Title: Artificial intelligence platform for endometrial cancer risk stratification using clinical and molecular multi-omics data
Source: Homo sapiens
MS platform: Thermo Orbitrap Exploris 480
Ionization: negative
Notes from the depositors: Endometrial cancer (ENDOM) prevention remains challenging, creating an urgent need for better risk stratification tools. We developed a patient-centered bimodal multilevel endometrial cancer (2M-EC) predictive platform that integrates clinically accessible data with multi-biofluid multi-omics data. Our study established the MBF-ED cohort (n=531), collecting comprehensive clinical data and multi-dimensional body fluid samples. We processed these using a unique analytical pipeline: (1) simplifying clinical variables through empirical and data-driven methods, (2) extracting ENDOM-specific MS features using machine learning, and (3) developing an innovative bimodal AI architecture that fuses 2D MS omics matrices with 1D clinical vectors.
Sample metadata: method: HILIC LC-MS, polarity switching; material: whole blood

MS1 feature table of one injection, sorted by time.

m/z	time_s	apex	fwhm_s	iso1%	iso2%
467.339	179	1.4e6	9	-	-
409.296	179	1.4e6	12	-	-
193.979	179	1.4e6	29	-	-
549.380	179	1.4e6	11	35	-
166.018	179	1.3e6	13	-	-
214.145	179	1.2e6	9	-	-
448.352	179	1.1e6	12	-	-
397.223	179	1.1e6	7	-	-
561.416	179	1.1e6	11	-	-
222.114	179	1.0e6	10	-	-
250.948	179	1.0e6	11	-	-
471.348	179	9.9e5	7	-	-
483.296	179	9.7e5	7	-	-
132.900	179	9.6e5	13	-	-
423.348	179	9.5e5	10	-	-
308.187	179	9.2e5	11	-	-
435.348	179	8.8e5	11	-	-
555.444	179	8.3e5	11	-	-
182.004	179	7.2e5	11	-	-
612.492	179	7.0e5	13	-	-
293.055	179	6.8e5	9	-	-
444.320	179	6.8e5	9	-	-
621.437	179	6.3e5	7	-	-
499.380	179	6.2e5	15	-	-
177.041	179	6.1e5	20	-	-
301.119	179	6.1e5	10	-	-
361.275	179	5.6e5	7	-	-
112.896	179	5.5e5	10	-	-
354.273	179	5.4e5	12	-	-
231.028	179	5.3e5	13	-	-
408.284	179	5.2e5	9	-	-
694.668	179	5.0e5	16	-	-
328.484	179	5.0e5	19	-	-
330.481	179	4.6e5	30	-	-
449.364	180	2.4e6	13	-	-
513.416	180	2.2e6	9	37	-
501.395	180	1.8e6	11	38	-
172.991	180	1.7e6	3	-	-
436.315	180	1.4e6	9	-	-
425.364	180	1.3e6	11	-	-
